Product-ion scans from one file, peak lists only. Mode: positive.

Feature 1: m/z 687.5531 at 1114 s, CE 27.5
687.5475:100

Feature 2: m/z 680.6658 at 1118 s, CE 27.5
264.2684:10
98.3431:4
60.0558:73
59.0605:100

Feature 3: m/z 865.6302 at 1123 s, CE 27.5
184.0730:100
91.0541:9
86.0963:17

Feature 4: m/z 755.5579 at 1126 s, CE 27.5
184.0732:100
146.9815:49
98.3446:35
86.0963:36

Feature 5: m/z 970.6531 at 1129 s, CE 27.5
835.6597:54
834.6719:48
776.5847:57
146.9814:52
102.1276:50
86.0962:100

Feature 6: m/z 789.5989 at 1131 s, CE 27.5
185.0766:15
184.0731:100
124.9996:7
87.0996:2
86.0962:15
60.0809:3

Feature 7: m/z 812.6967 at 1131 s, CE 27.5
264.2681:13
184.0730:100
124.9996:5
86.0962:12
60.0809:3

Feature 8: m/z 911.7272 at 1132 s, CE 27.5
277.2158:38
107.0853:46
105.0696:38
95.0853:100
93.0696:51
91.0544:53
81.0698:85
79.0541:37
69.0698:47
67.0543:75

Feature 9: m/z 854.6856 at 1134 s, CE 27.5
595.4700:59
184.0729:100
109.1011:41
95.0854:76
88.0754:37
81.0698:37
67.0542:32
60.0557:33

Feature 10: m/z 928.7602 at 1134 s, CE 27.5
575.5001:48
109.1007:70
95.0853:86
93.0697:57
91.0541:47
81.0698:100
79.0541:52
67.0543:75

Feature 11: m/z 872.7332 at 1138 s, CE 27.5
184.0730:100
124.9996:4
98.3453:3
86.0962:14

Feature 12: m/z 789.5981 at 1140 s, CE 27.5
186.0773:4
185.0767:16
184.0730:100
124.9995:5
86.0962:14
60.0809:3

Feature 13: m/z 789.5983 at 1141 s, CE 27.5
186.0774:4
185.0766:18
184.0730:100
124.9996:6
87.0995:2
86.0962:13
60.0809:3
57.0701:2

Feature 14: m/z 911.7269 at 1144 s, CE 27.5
335.2178:47
109.1010:56
107.0852:49
95.0854:100
91.0539:56
81.0695:90
69.0698:46
67.0543:75

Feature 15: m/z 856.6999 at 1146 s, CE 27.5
599.5022:100
597.4851:29
184.0731:96
146.9818:43
121.1010:30
109.1010:41
105.0696:28
95.0854:88
93.0696:48
91.0540:31
88.0755:28
86.0962:55
81.0697:93
79.0541:30
67.0543:84

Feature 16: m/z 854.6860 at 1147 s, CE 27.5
623.5026:54
313.2732:27
184.0733:100
109.1010:29
105.0699:30
95.0853:77
93.0698:27
91.0540:41
88.0756:27
86.0965:32
81.0697:97
79.0541:32
67.0542:47
60.0557:47

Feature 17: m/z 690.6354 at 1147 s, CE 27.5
690.6406:100

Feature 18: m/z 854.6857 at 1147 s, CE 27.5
623.5059:46
595.4644:55
313.2720:30
184.0731:100
109.1011:40
95.0852:89
91.0539:39
88.0756:40
81.0697:84
67.0542:48
60.0557:53

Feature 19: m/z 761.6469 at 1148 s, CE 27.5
464.3809:2
185.0766:8
184.0730:100
124.9996:6
95.0853:3
86.0962:14
81.0697:2
60.0809:3

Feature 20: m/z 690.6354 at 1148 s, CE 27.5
690.6359:100
98.3440:52

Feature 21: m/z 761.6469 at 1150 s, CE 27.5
440.3802:3
439.3767:2
185.0765:7
184.0730:100
124.9996:5
109.1008:3
95.0853:4
86.0962:13
81.0697:4
71.0854:2
67.0542:3
60.0809:3
57.0701:3

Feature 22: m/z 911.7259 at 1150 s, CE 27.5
911.7139:39
522.5949:39
335.2174:42
109.1009:54
95.0853:100
93.0698:76
81.0698:87
79.0540:52
67.0543:68

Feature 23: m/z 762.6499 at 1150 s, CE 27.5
440.3792:2
185.0765:5
184.0730:100
124.9995:5
95.0852:2
86.0962:13
60.0809:2

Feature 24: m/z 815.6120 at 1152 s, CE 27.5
186.0775:8
185.0766:22
184.0730:100
124.9996:6
87.0995:2
86.0962:13
60.0809:3

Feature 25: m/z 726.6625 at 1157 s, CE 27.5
60.0809:100
60.0558:60
59.0605:30

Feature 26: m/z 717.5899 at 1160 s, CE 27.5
717.5803:96
184.0728:100
95.0854:78
81.0697:68

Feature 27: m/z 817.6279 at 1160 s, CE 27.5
186.0774:7
185.0766:19
184.0731:100
124.9997:7
95.0853:3
93.0698:2
87.0996:2
86.0962:14
81.0697:3
67.0541:3
60.0809:5

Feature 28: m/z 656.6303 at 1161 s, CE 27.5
656.6295:100
98.3441:14

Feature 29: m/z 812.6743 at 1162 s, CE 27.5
184.0730:100
124.9996:5
95.0854:3
86.0962:12
81.0697:2
60.0809:2

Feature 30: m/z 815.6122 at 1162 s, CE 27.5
186.0775:4
185.0767:12
184.0730:100
124.9995:6
86.0962:12
60.0809:2
